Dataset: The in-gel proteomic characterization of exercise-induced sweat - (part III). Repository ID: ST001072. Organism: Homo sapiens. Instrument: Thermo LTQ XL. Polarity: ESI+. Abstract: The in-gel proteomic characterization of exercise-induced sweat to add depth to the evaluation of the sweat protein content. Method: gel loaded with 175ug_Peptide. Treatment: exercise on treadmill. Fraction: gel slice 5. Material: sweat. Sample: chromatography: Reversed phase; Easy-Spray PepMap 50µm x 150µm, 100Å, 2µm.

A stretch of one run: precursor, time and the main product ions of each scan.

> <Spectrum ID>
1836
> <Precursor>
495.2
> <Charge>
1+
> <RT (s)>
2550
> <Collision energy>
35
No.;m/z;Height
1;167.2;4
2;186.1;4
3;204.0;28
4;215.1;5
5;274.1;92
6;292.0;38
7;372.3;4
8;373.1;4
9;380.3;6
10;381.2;4
11;395.0;5
12;401.1;10
13;436.3;5
14;437.1;5
15;449.3;7
16;450.5;8
17;451.1;21
18;452.2;4
19;453.7;7
20;459.0;13
21;465.9;8
22;467.1;8
23;474.4;5
24;475.2;11
25;476.2;19
26;476.9;100
27;478.0;23
28;495.2;7

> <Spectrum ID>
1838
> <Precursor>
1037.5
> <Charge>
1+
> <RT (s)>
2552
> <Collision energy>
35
No.;m/z;Height
1;339.2;10
2;467.4;10
3;536.3;11
4;554.3;10
5;571.4;36
6;614.3;23
7;642.3;11
8;664.3;23
9;682.5;10
10;699.4;47
11;710.3;10
12;711.3;31
13;716.1;17
14;728.4;28
15;809.5;17
16;810.4;52
17;827.6;12
18;856.6;10
19;873.5;18
20;874.4;31
21;891.4;64
22;909.5;30
23;940.5;11
24;950.5;12
25;1002.6;11
26;1018.8;13
27;1019.6;84
28;1020.5;100

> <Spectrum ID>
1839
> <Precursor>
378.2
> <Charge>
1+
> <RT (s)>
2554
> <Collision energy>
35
No.;m/z;Height
1;237.1;9
2;254.2;1
3;264.4;13
4;265.1;100
5;333.1;19
6;350.1;1
7;359.3;2
8;360.1;6
9;361.0;2

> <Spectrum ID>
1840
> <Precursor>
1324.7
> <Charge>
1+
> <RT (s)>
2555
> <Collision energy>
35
No.;m/z;Height
1;571.4;11
2;614.4;4
3;642.2;4
4;664.4;6
5;682.4;3
6;699.4;16
7;711.3;4
8;728.5;6
9;809.4;3
10;810.5;12
11;827.4;5
12;873.6;4
13;883.5;4
14;891.4;8
15;909.4;5
16;997.7;4
17;1019.5;9
18;1020.5;21
19;1037.6;100
20;1150.7;12
21;1160.7;5
22;1178.6;8
23;1226.9;3
24;1289.6;4
25;1294.6;4
26;1305.9;8
27;1306.8;26
28;1307.7;27

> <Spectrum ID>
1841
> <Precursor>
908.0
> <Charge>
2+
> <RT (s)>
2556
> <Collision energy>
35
No.;m/z;Height
1;378.1;2
2;491.1;2
3;534.2;2
4;560.2;5
5;571.3;3
6;629.2;4
7;647.4;5
8;665.3;4
9;673.2;5
10;699.4;6
11;732.2;2
12;742.2;13
13;760.3;22
14;776.0;2
15;778.3;12
16;827.3;3
17;870.8;2
18;889.4;5
19;890.3;9
20;1037.5;100
21;1098.5;3
22;1150.7;8
23;1226.6;2
24;1237.7;6
25;1324.1;2
26;1324.7;12
27;1437.8;2
28;1505.9;2

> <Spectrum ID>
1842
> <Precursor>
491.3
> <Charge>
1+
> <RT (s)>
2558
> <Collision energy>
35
No.;m/z;Height
1;215.1;3
2;265.0;8
3;277.1;5
4;333.1;5
5;359.1;2
6;360.2;16
7;369.1;2
8;372.2;2
9;377.4;14
10;378.2;100
11;390.3;2
12;397.0;8
13;403.2;5
14;419.1;2
15;428.1;2
16;445.3;7
17;446.2;8
18;447.1;12
19;448.2;4
20;453.1;2
21;455.1;8
22;462.6;14
23;463.2;52
24;464.3;3
25;470.9;5
26;472.4;12
27;473.3;79
28;481.9;3

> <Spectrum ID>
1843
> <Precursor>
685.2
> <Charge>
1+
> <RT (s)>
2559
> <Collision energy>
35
No.;m/z;Height
1;204.0;6
2;302.0;8
3;320.0;12
4;366.2;29
5;394.3;5
6;549.1;6
7;557.6;5
8;563.1;6
9;571.0;10
10;590.9;20
11;591.9;7
12;594.6;5
13;609.7;5
14;621.5;6
15;624.2;5
16;625.8;5
17;640.5;8
18;641.6;6
19;647.0;5
20;648.9;16
21;654.1;5
22;662.5;17
23;664.9;21
24;666.2;33
25;667.1;100
26;668.5;5
27;675.8;12
28;684.9;6

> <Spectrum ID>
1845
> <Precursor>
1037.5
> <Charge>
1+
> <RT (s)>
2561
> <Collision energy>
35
No.;m/z;Height
1;339.3;11
2;424.2;13
3;467.3;11
4;536.3;12
5;553.3;11
6;569.2;10
7;571.3;35
8;614.3;20
9;664.3;25
10;682.4;11
11;699.3;52
12;711.4;36
13;716.3;15
14;728.3;36
15;809.4;15
16;810.4;53
17;827.4;12
18;863.4;12
19;873.6;24
20;874.5;31
21;891.4;66
22;909.5;33
23;940.6;10
24;950.6;11
25;1002.6;15
26;1019.0;24
27;1019.8;77
28;1020.6;100

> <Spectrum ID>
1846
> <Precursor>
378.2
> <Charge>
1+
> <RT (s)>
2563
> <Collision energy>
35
No.;m/z;Height
1;237.1;9
2;254.2;1
3;265.0;100
4;333.0;15
5;334.1;1
6;350.2;1
7;359.3;1
8;360.1;5
9;361.0;2

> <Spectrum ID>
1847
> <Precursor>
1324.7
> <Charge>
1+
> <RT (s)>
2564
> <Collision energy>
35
No.;m/z;Height
1;571.4;8
2;642.2;4
3;664.3;4
4;699.4;19
5;711.3;3
6;728.4;6
7;809.4;4
8;810.5;12
9;827.5;4
10;873.7;4
11;874.5;4
12;883.5;5
13;891.4;9
14;909.4;3
15;997.4;3
16;1019.5;7
17;1020.6;17
18;1037.6;100
19;1133.8;3
20;1143.5;3
21;1150.8;6
22;1160.5;9
23;1178.6;6
24;1288.5;3
25;1289.6;4
26;1305.7;7
27;1306.7;21
28;1307.7;33

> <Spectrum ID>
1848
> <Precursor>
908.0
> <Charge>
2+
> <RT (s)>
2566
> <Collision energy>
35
No.;m/z;Height
1;560.2;6
2;571.3;4
3;629.1;4
4;647.3;6
5;665.2;4
6;673.2;6
7;699.4;8
8;732.1;2
9;742.3;13
10;743.3;4
11;759.8;4
12;760.4;27
13;761.5;6
14;776.2;3
15;778.3;13
16;779.5;3
17;827.5;3
18;889.7;6
19;890.6;7
20;1037.6;100
21;1038.6;37
22;1098.4;3
23;1150.7;8
24;1151.8;3
25;1237.6;5
26;1238.7;3
27;1324.7;13
28;1325.7;6

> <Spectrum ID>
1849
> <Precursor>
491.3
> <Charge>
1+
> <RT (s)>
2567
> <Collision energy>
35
No.;m/z;Height
1;215.0;4
2;265.0;11
3;277.1;4
4;333.1;5
5;355.0;2
6;359.3;5
7;360.2;11
8;377.3;13
9;378.0;100
10;390.3;3
11;391.2;2
12;397.1;7
13;403.1;5
14;406.6;2
15;418.9;4
16;432.9;2
17;445.0;7
18;446.1;10
19;447.1;14
20;448.0;5
21;455.0;6
22;463.1;67
23;471.0;7
24;472.4;9
25;473.1;81
26;474.1;7
27;481.9;3
28;491.1;3

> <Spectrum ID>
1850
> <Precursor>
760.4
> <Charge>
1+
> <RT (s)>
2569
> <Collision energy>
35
No.;m/z;Height
1;384.1;8
2;428.9;8
3;447.1;12
4;534.4;6
5;559.6;10
6;560.2;35
7;629.1;15
8;638.2;5
9;645.9;8
10;647.2;26
11;665.9;6
12;666.9;5
13;672.6;9
14;673.3;52
15;699.5;5
16;700.9;7
17;713.8;6
18;714.7;9
19;715.7;12
20;716.7;5
21;723.3;6
22;724.1;15
23;725.1;11
24;732.6;7
25;739.9;9
26;741.6;54
27;742.5;100
28;743.5;9

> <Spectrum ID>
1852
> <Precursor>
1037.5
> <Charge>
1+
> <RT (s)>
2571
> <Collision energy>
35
No.;m/z;Height
1;339.2;13
2;467.2;12
3;536.3;11
4;571.4;38
5;614.4;20
6;642.4;11
7;664.4;27
8;682.3;13
9;683.3;11
10;699.4;57
11;710.6;13
12;711.4;33
13;716.1;18
14;728.4;30
15;809.5;20
16;810.4;56
17;827.5;14
18;856.4;11
19;863.4;13
20;873.5;17
21;874.4;38
22;891.4;70
23;909.5;30
24;950.5;15
25;1002.5;11
26;1019.0;20
27;1019.7;87
28;1020.6;100

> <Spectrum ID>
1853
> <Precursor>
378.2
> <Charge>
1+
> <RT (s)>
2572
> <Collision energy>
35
No.;m/z;Height
1;237.0;8
2;264.9;100
3;333.1;16
4;359.4;2
5;360.1;6
6;361.1;2

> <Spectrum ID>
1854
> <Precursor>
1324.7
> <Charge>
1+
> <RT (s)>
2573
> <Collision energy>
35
No.;m/z;Height
1;424.1;3
2;553.2;3
3;571.4;9
4;614.3;4
5;642.4;4
6;649.4;3
7;664.4;5
8;699.4;17
9;711.4;4
10;728.4;8
11;809.5;3
12;810.5;12
13;874.2;6
14;891.5;12
15;909.6;4
16;1019.4;8
17;1020.5;23
18;1037.6;100
19;1142.6;5
20;1150.6;12
21;1160.6;7
22;1161.6;4
23;1178.7;5
24;1289.5;5
25;1294.8;5
26;1305.7;6
27;1306.7;25
28;1307.6;29

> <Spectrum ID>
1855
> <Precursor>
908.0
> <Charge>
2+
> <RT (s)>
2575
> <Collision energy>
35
No.;m/z;Height
1;378.2;2
2;491.4;2
3;560.1;5
4;571.3;3
5;629.1;3
6;647.4;8
7;665.2;4
8;673.4;6
9;699.4;8
10;732.5;3
11;742.3;12
12;760.3;22
13;776.0;2
14;777.6;2
15;778.5;12
16;793.8;3
17;827.3;3
18;880.5;2
19;889.1;8
20;890.1;12
21;1020.7;2
22;1037.5;100
23;1098.6;3
24;1150.7;10
25;1226.7;2
26;1237.7;7
27;1324.7;14
28;1437.7;3

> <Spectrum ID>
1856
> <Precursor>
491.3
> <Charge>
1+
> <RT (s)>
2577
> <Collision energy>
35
No.;m/z;Height
1;215.0;4
2;262.1;3
3;265.1;11
4;277.0;4
5;333.2;4
6;345.2;2
7;360.1;11
8;377.6;25
9;378.2;82
10;390.2;4
11;397.0;6
12;403.2;2
13;419.1;2
14;445.4;4
15;446.5;8
16;447.3;13
17;448.2;3
18;449.2;3
19;454.3;3
20;455.1;4
21;462.6;20
22;463.2;44
23;464.0;3
24;467.9;2
25;470.6;4
26;471.5;3
27;472.1;3
28;473.3;100

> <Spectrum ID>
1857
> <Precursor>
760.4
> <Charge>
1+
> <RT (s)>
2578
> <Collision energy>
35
No.;m/z;Height
1;384.1;4
2;429.1;9
3;446.9;14
4;516.2;3
5;542.3;4
6;560.2;36
7;611.3;3
8;629.2;14
9;637.8;5
10;646.1;6
11;647.2;18
12;665.9;3
13;667.1;3
14;673.2;46
15;697.3;4
16;701.1;4
17;714.8;9
18;715.9;7
19;722.0;4
20;723.3;4
21;724.1;9
22;725.3;9
23;732.4;8
24;739.5;4
25;740.2;4
26;741.2;6
27;742.2;100
28;743.3;7

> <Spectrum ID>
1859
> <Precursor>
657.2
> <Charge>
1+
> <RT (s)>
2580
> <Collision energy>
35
No.;m/z;Height
1;204.0;33
2;274.1;19
3;292.1;13
4;366.1;100
5;520.9;7
6;537.1;5
7;543.1;8
8;562.9;14
9;583.3;3
10;584.5;4
11;592.9;3
12;597.2;3
13;598.1;5
14;611.0;6
15;612.2;4
16;613.1;5
17;619.1;4
18;620.9;13
19;622.1;5
20;628.4;3
21;632.0;4
22;632.9;5
23;637.1;9
24;638.4;27
25;639.1;67
26;640.1;10
27;641.4;4
28;647.5;15

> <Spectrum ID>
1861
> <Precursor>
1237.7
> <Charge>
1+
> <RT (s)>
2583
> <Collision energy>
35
No.;m/z;Height
1;569.1;3
2;571.3;7
3;614.5;3
4;649.5;5
5;664.2;5
6;699.3;10
7;728.4;4
8;792.2;4
9;810.4;7
10;827.2;3
11;874.4;3
12;891.3;6
13;909.6;3
14;992.4;5
15;1002.6;4
16;1019.7;11
17;1020.7;19
18;1037.0;6
19;1037.6;100
20;1056.7;3
21;1073.5;11
22;1090.5;9
23;1091.6;5
24;1202.6;3
25;1207.0;3
26;1218.6;5
27;1219.6;13
28;1220.7;23

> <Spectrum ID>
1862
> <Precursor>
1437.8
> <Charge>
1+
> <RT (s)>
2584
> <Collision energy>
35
No.;m/z;Height
1;571.3;3
2;649.4;3
3;664.4;3
4;699.5;19
5;711.3;4
6;728.6;2
7;745.4;3
8;809.8;6
9;810.5;9
10;891.6;6
11;909.3;5
12;1019.6;7
13;1020.6;13
14;1037.5;100
15;1073.4;3
16;1150.7;7
17;1160.6;3
18;1161.6;3
19;1237.6;11
20;1273.7;4
21;1291.8;3
22;1324.6;3
23;1401.7;6
24;1402.6;4
25;1407.5;4
26;1418.8;5
27;1419.7;17
28;1420.8;25

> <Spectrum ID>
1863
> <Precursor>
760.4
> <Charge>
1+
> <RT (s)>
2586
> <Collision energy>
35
No.;m/z;Height
1;384.2;4
2;429.0;10
3;446.9;11
4;560.2;39
5;623.9;4
6;628.3;4
7;629.3;9
8;637.9;4
9;645.8;8
10;646.6;5
11;647.4;16
12;666.0;8
13;666.9;5
14;673.2;39
15;675.0;3
16;701.0;4
17;714.2;9
18;715.5;10
19;716.5;6
20;723.4;4
21;724.2;10
22;725.2;14
23;730.0;4
24;732.3;7
25;740.2;4
26;741.4;16
27;742.3;100
28;743.4;4

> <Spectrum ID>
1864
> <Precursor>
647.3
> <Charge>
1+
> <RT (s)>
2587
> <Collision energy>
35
No.;m/z;Height
1;421.0;12
2;491.1;13
3;516.3;12
4;517.3;12
5;525.1;7
6;532.8;10
7;533.4;9
8;534.1;79
9;553.0;27
10;554.0;8
11;560.1;22
12;565.2;7
13;582.8;11
14;587.7;7
15;602.2;12
16;603.2;10
17;609.1;7
18;611.1;16
19;612.1;22
20;618.6;9
21;619.5;17
22;627.0;23
23;628.3;29
24;629.0;100
25;629.7;64
26;630.6;21
27;638.0;21
28;647.2;8

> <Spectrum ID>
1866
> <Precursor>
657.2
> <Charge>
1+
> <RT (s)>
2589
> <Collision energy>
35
No.;m/z;Height
1;204.1;33
2;274.0;18
3;292.1;14
4;366.2;100
5;452.9;5
6;453.9;3
7;521.0;5
8;536.0;3
9;542.9;9
10;562.9;12
11;564.0;3
12;570.3;4
13;595.0;3
14;597.0;4
15;610.9;7
16;613.1;11
17;614.1;5
18;618.9;4
19;620.2;5
20;621.1;7
21;628.9;4
22;632.7;4
23;635.9;3
24;637.0;6
25;638.9;63
26;640.1;6
27;647.3;10
28;648.0;8

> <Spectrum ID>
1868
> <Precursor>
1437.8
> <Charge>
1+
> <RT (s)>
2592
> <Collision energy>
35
No.;m/z;Height
1;571.4;7
2;614.1;6
3;664.3;6
4;699.4;27
5;711.5;7
6;728.4;10
7;796.5;4
8;810.4;11
9;874.1;6
10;891.3;16
11;909.6;4
12;996.4;4
13;1002.5;5
14;1003.5;4
15;1019.5;15
16;1020.5;17
17;1037.1;11
18;1037.7;100
19;1150.6;12
20;1237.7;13
21;1255.9;4
22;1291.6;4
23;1324.6;4
24;1394.4;4
25;1401.7;9
26;1410.0;4
27;1419.8;45
28;1420.9;32

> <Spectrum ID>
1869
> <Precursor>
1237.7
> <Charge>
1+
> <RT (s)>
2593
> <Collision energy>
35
No.;m/z;Height
1;571.3;5
2;649.4;3
3;664.3;5
4;699.4;15
5;711.5;4
6;716.3;3
7;761.5;3
8;809.4;4
9;810.4;8
10;873.8;5
11;874.5;3
12;891.2;11
13;891.9;3
14;909.4;3
15;991.5;5
16;1019.1;4
17;1019.9;8
18;1020.6;19
19;1037.5;100
20;1072.5;4
21;1073.5;7
22;1090.5;7
23;1091.5;7
24;1202.5;3
25;1210.4;3
26;1218.8;6
27;1219.6;17
28;1220.7;15

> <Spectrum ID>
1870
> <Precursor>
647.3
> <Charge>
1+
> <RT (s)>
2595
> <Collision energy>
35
No.;m/z;Height
1;421.2;4
2;491.2;8
3;511.0;6
4;516.4;9
5;517.4;4
6;525.0;6
7;533.1;9
8;534.1;48
9;553.2;10
10;559.5;4
11;560.4;6
12;564.4;6
13;584.4;5
14;586.1;4
15;587.9;5
16;601.0;6
17;602.2;7
18;603.0;9
19;610.1;5
20;611.1;17
21;612.2;11
22;619.3;8
23;626.7;9
24;627.5;5
25;628.2;6
26;629.1;100
27;630.4;28
28;637.9;11

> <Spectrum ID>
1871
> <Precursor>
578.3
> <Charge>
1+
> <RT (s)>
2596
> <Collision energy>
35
No.;m/z;Height
1;229.2;6
2;265.1;5
3;314.2;10
4;442.3;6
5;446.5;4
6;447.2;14
7;456.7;6
8;464.0;4
9;465.1;30
10;484.1;7
11;485.1;9
12;515.1;4
13;519.0;7
14;531.9;9
15;533.0;9
16;534.1;13
17;534.9;6
18;536.7;8
19;540.0;5
20;541.3;4
21;542.2;42
22;543.0;7
23;550.1;15
24;558.0;13
25;559.4;32
26;560.1;100
27;561.0;28
28;577.9;11

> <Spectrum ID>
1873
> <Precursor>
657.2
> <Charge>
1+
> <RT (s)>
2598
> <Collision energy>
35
No.;m/z;Height
1;204.0;41
2;274.1;21
3;291.4;5
4;292.1;12
5;366.1;100
6;454.0;4
7;521.0;9
8;535.0;5
9;536.7;5
10;542.9;11
11;553.4;4
12;563.0;18
13;564.1;6
14;597.1;6
15;598.1;6
16;599.2;5
17;610.6;5
18;612.3;5
19;613.0;9
20;613.9;4
21;620.9;23
22;628.9;5
23;636.0;6
24;637.0;16
25;638.8;77
26;639.8;13
27;647.6;11
28;648.7;5

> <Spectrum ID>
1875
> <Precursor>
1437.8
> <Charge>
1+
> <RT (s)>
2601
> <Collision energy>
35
No.;m/z;Height
1;521.4;5
2;614.5;6
3;699.4;17
4;728.2;11
5;809.5;4
6;810.5;8
7;827.5;7
8;849.5;3
9;874.4;3
10;891.6;12
11;909.5;5
12;1019.6;4
13;1020.5;16
14;1037.5;100
15;1110.2;3
16;1150.5;7
17;1237.3;4
18;1237.9;5
19;1255.8;3
20;1273.6;8
21;1291.5;6
22;1309.2;3
23;1341.2;5
24;1363.6;4
25;1402.8;4
26;1418.5;4
27;1419.7;40
28;1420.6;21

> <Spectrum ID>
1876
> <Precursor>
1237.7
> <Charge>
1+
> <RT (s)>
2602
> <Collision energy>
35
No.;m/z;Height
1;467.2;5
2;554.2;5
3;571.4;9
4;625.5;4
5;642.5;4
6;648.3;4
7;649.3;7
8;664.3;5
9;699.4;15
10;711.5;7
11;728.2;6
12;796.5;5
13;810.0;5
14;810.6;9
15;827.6;5
16;874.5;8
17;891.6;14
18;892.5;5
19;940.3;5
20;991.5;4
21;1019.5;9
22;1020.6;19
23;1037.7;100
24;1073.4;14
25;1090.6;7
26;1091.6;13
27;1219.6;33
28;1220.6;21

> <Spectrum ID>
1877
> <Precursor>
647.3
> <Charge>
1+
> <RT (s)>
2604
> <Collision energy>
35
No.;m/z;Height
1;421.1;8
2;447.2;8
3;511.1;10
4;516.2;20
5;517.1;16
6;525.1;9
7;533.3;28
8;534.1;73
9;552.9;20
10;554.0;9
11;560.1;22
12;582.8;9
13;584.0;9
14;587.1;8
15;588.0;8
16;601.4;9
17;602.2;11
18;603.1;12
19;608.8;9
20;610.3;13
21;611.1;38
22;612.3;12
23;619.2;10
24;627.0;15
25;628.7;100
26;629.4;93
27;630.4;39
28;637.8;14

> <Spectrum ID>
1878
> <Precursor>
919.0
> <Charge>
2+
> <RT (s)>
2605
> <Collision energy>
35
No.;m/z;Height
1;647.2;11
2;730.5;14
3;783.0;13
4;786.9;27
5;800.7;13
6;804.8;18
7;846.2;13
8;855.5;17
9;872.9;14
10;896.9;14
11;898.7;15
12;899.9;23
13;900.5;53
14;901.2;49
15;902.2;14
16;903.1;26
17;904.2;10
18;1037.6;26
19;1042.5;10
20;1059.6;100
21;1060.7;32
22;1138.7;13
23;1172.8;11
24;1259.8;20
25;1260.7;10
26;1346.7;51
27;1347.7;19
28;1460.0;11

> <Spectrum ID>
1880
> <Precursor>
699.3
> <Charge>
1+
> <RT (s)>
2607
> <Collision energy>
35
No.;m/z;Height
1;310.3;8
2;318.0;7
3;389.0;9
4;407.2;13
5;424.3;14
6;491.0;9
7;508.2;26
8;536.3;20
9;553.3;24
10;554.3;7
11;563.1;13
12;571.4;19
13;585.0;13
14;586.4;7
15;604.9;11
16;635.1;8
17;637.2;7
18;642.3;11
19;652.8;9
20;654.5;7
21;655.3;7
22;663.0;20
23;664.2;13
24;670.7;8
25;678.9;12
26;680.0;9
27;681.0;100
28;682.3;38

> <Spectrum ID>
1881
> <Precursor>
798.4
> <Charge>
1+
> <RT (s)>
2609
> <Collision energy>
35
No.;m/z;Height
1;343.2;3
2;466.3;3
3;634.4;3
4;639.6;3
5;651.6;4
6;662.1;5
7;669.4;100
8;676.0;6
9;682.4;3
10;683.8;8
11;703.8;5
12;704.9;3
13;735.3;3
14;736.3;3
15;737.6;3
16;738.9;6
17;751.7;5
18;752.5;3
19;753.4;6
20;754.3;7
21;759.8;5
22;762.1;9
23;763.3;4
24;770.4;28
25;777.9;5
26;779.7;24
27;780.4;25
28;781.3;19

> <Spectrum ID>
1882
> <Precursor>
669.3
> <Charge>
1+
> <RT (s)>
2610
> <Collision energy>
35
No.;m/z;Height
1;327.3;8
2;343.3;23
3;466.3;10
4;533.0;8
5;547.0;5
6;554.5;20
7;571.1;12
8;574.9;13
9;575.9;8
10;583.6;6
11;597.4;73
12;609.5;8
13;623.3;12
14;624.4;14
15;625.3;11
16;627.1;8
17;631.0;5
18;632.6;9
19;633.3;12
20;634.1;6
21;639.4;13
22;641.0;13
23;647.0;5
24;649.0;9
25;650.2;12
26;651.1;100
27;652.4;33
28;659.3;9

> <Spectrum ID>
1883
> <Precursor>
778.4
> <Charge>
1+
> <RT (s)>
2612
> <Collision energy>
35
No.;m/z;Height
1;560.3;6
2;641.8;9
3;647.1;9
4;655.4;3
5;656.1;4
6;663.9;11
7;665.1;9
8;673.2;8
9;683.0;3
10;684.0;6
11;684.9;5
12;714.3;5
13;715.4;5
14;718.7;8
15;721.1;4
16;724.5;5
17;725.4;4
18;732.2;10
19;733.5;6
20;734.5;4
21;741.9;34
22;742.6;30
23;750.4;5
24;758.0;11
25;759.6;35
26;760.3;100
27;761.6;9
28;763.6;3

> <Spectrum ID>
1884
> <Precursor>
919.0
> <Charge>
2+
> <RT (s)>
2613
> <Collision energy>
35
No.;m/z;Height
1;699.5;13
2;730.8;13
3;772.3;14
4;783.1;15
5;787.3;34
6;796.7;12
7;846.2;15
8;855.7;18
9;872.8;17
10;875.2;13
11;882.9;13
12;888.9;14
13;894.8;14
14;896.8;14
15;897.5;21
16;898.1;12
17;900.9;100
18;901.8;36
19;1037.5;16
20;1042.6;16
21;1059.6;86
22;1060.5;36
23;1172.6;16
24;1173.7;12
25;1259.7;17
26;1346.6;42
27;1347.7;28
28;1528.7;13

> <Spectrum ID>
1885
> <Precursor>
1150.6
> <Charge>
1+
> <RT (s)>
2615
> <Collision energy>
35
No.;m/z;Height
1;500.4;5
2;614.5;9
3;646.4;6
4;665.4;5
5;699.4;23
6;700.5;7
7;710.9;6
8;711.5;8
9;810.3;28
10;811.4;6
11;827.4;11
12;841.5;14
13;874.5;5
14;891.4;6
15;940.5;12
16;941.7;9
17;970.2;9
18;1004.6;12
19;1022.5;17
20;1023.6;10
21;1037.6;15
22;1038.6;12
23;1115.4;11
24;1123.1;7
25;1124.1;7
26;1132.6;41
27;1133.6;100
28;1134.6;29

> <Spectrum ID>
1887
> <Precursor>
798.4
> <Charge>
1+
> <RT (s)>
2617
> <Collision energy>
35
No.;m/z;Height
1;343.2;4
2;624.2;3
3;634.4;3
4;640.0;3
5;651.3;5
6;669.4;100
7;683.9;7
8;684.8;4
9;704.0;4
10;705.0;3
11;715.3;3
12;726.4;3
13;734.8;3
14;737.4;3
15;738.9;4
16;751.9;7
17;753.3;7
18;754.4;3
19;761.9;8
20;763.0;3
21;768.6;4
22;769.8;5
23;770.4;24
24;777.8;6
25;778.9;5
26;779.9;35
27;780.7;16
28;781.4;9

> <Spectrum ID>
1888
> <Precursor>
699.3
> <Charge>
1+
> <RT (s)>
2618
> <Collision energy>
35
No.;m/z;Height
1;262.3;9
2;310.2;10
3;389.0;15
4;407.4;15
5;424.2;13
6;491.2;19
7;507.6;11
8;508.3;14
9;535.3;11
10;536.3;16
11;553.3;41
12;554.3;15
13;563.0;15
14;571.4;18
15;577.0;11
16;585.2;9
17;604.9;17
18;606.0;18
19;653.0;16
20;655.1;10
21;660.9;11
22;663.1;28
23;664.3;19
24;679.0;19
25;680.2;13
26;681.0;100
27;681.8;35
28;682.5;20

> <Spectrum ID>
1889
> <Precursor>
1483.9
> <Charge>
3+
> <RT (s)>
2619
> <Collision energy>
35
No.;m/z;Height
1;627.2;37
2;858.6;26
3;864.7;20
4;913.7;19
5;1078.8;29
6;1087.3;31
7;1170.4;21
8;1201.1;48
9;1218.5;20
10;1338.6;23
11;1370.9;39
12;1378.7;33
13;1397.1;30
14;1413.0;26
15;1417.8;17
16;1421.1;31
17;1424.0;22
18;1435.7;44
19;1456.6;18
20;1458.1;35
21;1464.6;37
22;1465.7;100
23;1466.8;27
24;1470.0;27
25;1570.0;22
26;1708.1;38
27;1792.9;32
28;1908.9;19

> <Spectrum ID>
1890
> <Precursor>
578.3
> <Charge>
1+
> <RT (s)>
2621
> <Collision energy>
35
No.;m/z;Height
1;264.9;6
2;314.2;7
3;429.1;4
4;442.0;4
5;443.1;6
6;447.2;8
7;455.9;6
8;464.1;7
9;465.1;17
10;480.9;5
11;483.9;5
12;485.0;10
13;505.8;3
14;513.9;3
15;519.0;9
16;520.0;4
17;524.0;4
18;532.0;8
19;533.3;10
20;534.1;14
21;535.1;9
22;536.9;5
23;542.4;43
24;550.3;18
25;558.0;12
26;559.5;39
27;560.1;100
28;561.0;30

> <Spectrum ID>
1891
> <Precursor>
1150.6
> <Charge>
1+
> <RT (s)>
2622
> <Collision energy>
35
No.;m/z;Height
1;699.4;17
2;709.7;11
3;711.5;11
4;810.3;54
5;824.3;11
6;841.5;18
7;859.4;10
8;891.3;19
9;940.5;16
10;970.0;10
11;986.6;15
12;1004.2;10
13;1020.5;10
14;1022.8;13
15;1036.5;13
16;1037.6;18
17;1100.1;11
18;1101.2;10
19;1114.5;11
20;1115.4;15
21;1122.8;20
22;1126.3;16
23;1129.5;17
24;1130.8;20
25;1131.9;46
26;1132.6;100
27;1133.5;86
28;1135.3;16

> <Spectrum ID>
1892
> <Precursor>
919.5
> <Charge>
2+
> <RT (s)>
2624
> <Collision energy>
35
No.;m/z;Height
1;721.6;12
2;772.6;11
3;779.0;11
4;797.0;17
5;800.4;12
6;804.9;28
7;825.7;11
8;846.2;13
9;859.7;16
10;870.6;12
11;872.8;15
12;882.5;14
13;888.6;11
14;890.6;12
15;897.4;41
16;898.6;37
17;900.9;100
18;901.8;44
19;904.1;20
20;904.9;17
21;906.2;11
22;1059.6;84
23;1060.6;49
24;1061.8;11
25;1259.7;14
26;1346.7;42
27;1347.7;32
28;1460.9;14

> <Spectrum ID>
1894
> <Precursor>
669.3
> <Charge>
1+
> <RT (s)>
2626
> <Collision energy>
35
No.;m/z;Height
1;343.3;19
2;466.3;15
3;526.5;6
4;533.1;12
5;547.0;8
6;553.3;10
7;554.5;21
8;571.5;16
9;575.0;14
10;576.0;6
11;597.4;80
12;606.6;8
13;609.2;7
14;610.0;7
15;610.9;6
16;623.0;10
17;623.9;6
18;624.8;15
19;625.8;10
20;633.0;13
21;639.5;7
22;641.3;15
23;647.0;6
24;649.0;20
25;650.2;18
26;651.0;100
27;651.8;16
28;652.4;29

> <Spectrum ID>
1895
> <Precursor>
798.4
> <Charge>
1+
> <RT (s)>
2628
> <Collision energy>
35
No.;m/z;Height
1;343.2;4
2;456.2;3
3;571.4;4
4;597.4;3
5;651.4;3
6;662.0;2
7;669.5;100
8;676.0;4
9;683.9;7
10;703.9;4
11;705.0;3
12;711.9;2
13;715.8;3
14;734.1;2
15;735.1;2
16;737.8;3
17;751.7;6
18;753.6;6
19;754.4;3
20;761.3;4
21;762.0;7
22;763.0;4
23;770.4;31
24;775.9;2
25;778.0;5
26;779.2;9
27;780.1;38
28;781.2;16

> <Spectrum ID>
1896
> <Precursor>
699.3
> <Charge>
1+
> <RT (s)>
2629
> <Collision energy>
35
No.;m/z;Height
1;389.0;12
2;407.1;21
3;424.3;10
4;491.2;9
5;507.7;9
6;508.4;25
7;536.4;11
8;553.2;22
9;554.1;8
10;563.0;10
11;571.2;19
12;584.8;26
13;605.0;18
14;605.8;14
15;641.0;8
16;652.8;17
17;655.0;21
18;656.1;8
19;662.6;16
20;663.4;13
21;664.3;17
22;670.2;14
23;678.5;9
24;679.1;8
25;680.4;23
26;681.0;100
27;681.6;25
28;682.3;38

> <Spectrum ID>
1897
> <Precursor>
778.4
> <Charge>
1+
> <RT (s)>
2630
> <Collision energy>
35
No.;m/z;Height
1;560.2;4
2;620.3;3
3;622.3;3
4;641.7;3
5;642.9;3
6;647.3;7
7;655.9;3
8;663.7;6
9;664.5;4
10;665.3;2
11;678.4;3
12;684.2;6
13;685.1;3
14;715.7;3
15;718.6;8
16;719.6;3
17;731.9;9
18;733.0;4
19;734.2;5
20;740.1;4
21;742.1;32
22;750.7;3
23;755.6;3
24;757.9;6
25;759.2;7
26;760.2;100
27;761.4;6
28;768.5;2

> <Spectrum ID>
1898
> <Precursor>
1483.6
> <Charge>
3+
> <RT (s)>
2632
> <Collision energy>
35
No.;m/z;Height
1;877.7;28
2;946.4;30
3;1011.9;26
4;1067.6;28
5;1166.1;33
6;1167.6;31
7;1192.2;26
8;1230.3;47
9;1246.3;22
10;1259.6;43
11;1323.2;29
12;1329.8;28
13;1336.6;22
14;1350.3;26
15;1354.6;21
16;1366.6;33
17;1393.8;50
18;1424.8;21
19;1439.7;32
20;1446.9;51
21;1457.0;46
22;1458.3;44
23;1463.8;22
24;1464.7;100
25;1465.6;97
26;1579.0;47
27;1648.7;31
28;1909.2;31
